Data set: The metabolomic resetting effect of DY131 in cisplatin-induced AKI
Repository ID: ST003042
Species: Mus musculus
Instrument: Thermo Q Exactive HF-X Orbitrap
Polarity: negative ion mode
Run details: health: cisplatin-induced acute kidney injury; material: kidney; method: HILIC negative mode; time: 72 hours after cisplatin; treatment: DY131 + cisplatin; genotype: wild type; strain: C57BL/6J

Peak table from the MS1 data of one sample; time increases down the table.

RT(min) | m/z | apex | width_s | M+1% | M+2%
2.81 | 279.233 | 1.4e5 | 12 | - | -
2.81 | 300.920 | 1.3e5 | 10 | - | -
2.81 | 302.917 | 1.3e5 | 8 | - | -
2.81 | 479.277 | 9.5e4 | 10 | - | -
2.81 | 235.973 | 5.9e4 | 28 | - | -
2.81 | 226.996 | 4.5e4 | 5 | - | -
2.83 | 752.523 | 1.6e5 | 4 | - | -
2.83 | 828.610 | 1.4e5 | 6 | - | -
2.83 | 161.045 | 9.1e4 | 80 | - | -
2.84 | 114.018 | 1.9e5 | 36 | - | -
2.84 | 179.037 | 1.1e5 | 9 | - | -
2.84 | 143.107 | 9.8e4 | 12 | - | -
2.84 | 224.165 | 6.7e4 | 9 | - | -
2.84 | 469.100 | 6.1e4 | 9 | - | -
2.84 | 437.074 | 4.7e4 | 5 | - | -
2.86 | 804.611 | 2.3e5 | 4 | - | -
2.86 | 156.990 | 1.2e5 | 13 | - | -
2.86 | 497.287 | 7.8e4 | 5 | - | -
2.86 | 116.034 | 7.6e4 | 13 | - | -
2.86 | 125.928 | 5.5e4 | 5 | - | -
2.87 | 85.028 | 1.4e5 | 9 | - | -
2.87 | 142.050 | 6.8e4 | 4 | - | -
2.89 | 85.003 | 1.7e5 | 14 | - | -
2.89 | 747.477 | 1.7e5 | 10 | 89 | -
2.89 | 128.034 | 1.6e5 | 56 | - | -
2.90 | 347.072 | 1.9e5 | 5 | - | -
2.90 | 355.088 | 1.7e5 | 7 | - | -
2.90 | 1010.607 | 1.4e5 | 6 | - | -
2.90 | 735.478 | 1.1e5 | 7 | - | -
2.91 | 204.066 | 2.0e5 | 11 | - | -
2.91 | 378.117 | 1.9e5 | 6 | - | -
2.91 | 333.093 | 1.8e5 | 6 | - | -
2.91 | 455.178 | 1.1e5 | 4 | - | -
2.91 | 394.037 | 9.9e4 | 5 | - | -
2.91 | 1028.652 | 9.6e4 | 4 | - | -
2.93 | 465.099 | 1.9e5 | 6 | - | -
2.93 | 191.978 | 1.5e5 | 15 | - | -
2.93 | 319.078 | 1.4e5 | 6 | - | -
2.93 | 592.363 | 1.2e5 | 11 | - | -
2.93 | 420.054 | 1.2e5 | 6 | - | -
2.93 | 78.958 | 9.9e4 | 9 | - | -
2.93 | 1008.590 | 8.9e4 | 7 | - | -
2.93 | 127.014 | 6.6e4 | 12 | - | -
2.94 | 206.031 | 1.5e5 | 9 | - | -
2.94 | 736.987 | 1.4e5 | 5 | 64 | -
2.94 | 289.067 | 1.2e5 | 4 | - | -
2.94 | 96.959 | 9.9e4 | 10 | - | -
2.94 | 194.081 | 9.3e4 | 13 | - | -
2.94 | 73.028 | 5.3e4 | 16 | - | -
2.96 | 401.050 | 2.0e5 | 4 | - | -
2.96 | 130.086 | 1.2e5 | 12 | - | -
2.96 | 765.506 | 1.1e5 | 5 | - | -
2.96 | 283.264 | 7.9e4 | 4 | - | -
2.97 | 198.113 | 1.4e5 | 11 | - | -
2.97 | 123.901 | 9.8e4 | 6 | - | -
2.97 | 497.287 | 9.6e4 | 6 | - | -
2.97 | 592.863 | 9.1e4 | 5 | - | -
2.97 | 105.018 | 6.5e4 | 15 | - | -
3.00 | 100.003 | 1.4e5 | 20 | - | -
3.00 | 80.964 | 6.5e4 | 4 | - | -
3.04 | 792.530 | 2.1e5 | 8 | - | -
3.07 | 259.022 | 2.4e5 | 12 | - | -
3.08 | 107.035 | 2.1e5 | 10 | - | -
3.09 | 197.092 | 2.3e5 | 11 | - | -
3.09 | 327.180 | 2.2e5 | 19 | - | -
3.09 | 112.987 | 1.9e5 | 6 | - | -
3.11 | 840.530 | 1.4e5 | 9 | - | -
3.12 | 245.093 | 1.4e5 | 11 | - | -
3.12 | 200.014 | 8.4e4 | 9 | - | -
3.15 | 96.921 | 2.0e5 | 10 | - | -
3.15 | 125.945 | 1.5e5 | 4 | - | -
3.17 | 361.202 | 2.2e5 | 7 | 27 | -
3.18 | 123.948 | 1.6e5 | 4 | - | -
3.18 | 70.945 | 1.5e5 | 4 | - | -
3.18 | 72.942 | 1.1e5 | 4 | - | -
3.22 | 149.044 | 1.7e5 | 6 | - | -
3.22 | 847.643 | 1.6e5 | 7 | - | -
3.22 | 849.645 | 1.0e5 | 6 | - | -
3.22 | 359.186 | 7.6e4 | 4 | - | -
3.22 | 819.613 | 7.1e4 | 7 | - | -
3.23 | 248.092 | 1.6e5 | 13 | - | -
3.23 | 168.913 | 1.2e5 | 5 | - | -
3.23 | 331.139 | 8.7e4 | 4 | - | -
3.23 | 204.032 | 7.2e4 | 4 | - | -
3.23 | 283.083 | 5.1e4 | 5 | - | -
3.25 | 137.939 | 2.1e5 | 5 | - | -
3.25 | 266.089 | 2.1e5 | 7 | - | -
3.25 | 145.013 | 8.4e4 | 19 | - | -
3.25 | 194.955 | 8.1e4 | 5 | - | -
3.25 | 78.958 | 7.8e4 | 18 | - | -
3.25 | 207.024 | 6.9e4 | 12 | - | -
3.26 | 371.207 | 8.3e4 | 5 | - | -
3.26 | 140.034 | 4.9e4 | 8 | - | -
3.28 | 109.039 | 1.8e5 | 5 | - | -
3.28 | 253.092 | 1.0e5 | 6 | - | -
3.28 | 75.007 | 8.5e4 | 25 | - | -
3.28 | 157.979 | 7.0e4 | 5 | - | -
3.28 | 552.272 | 7.0e4 | 5 | - | -
3.28 | 295.024 | 5.7e4 | 8 | - | -
3.28 | 605.369 | 5.6e4 | 5 | - | -
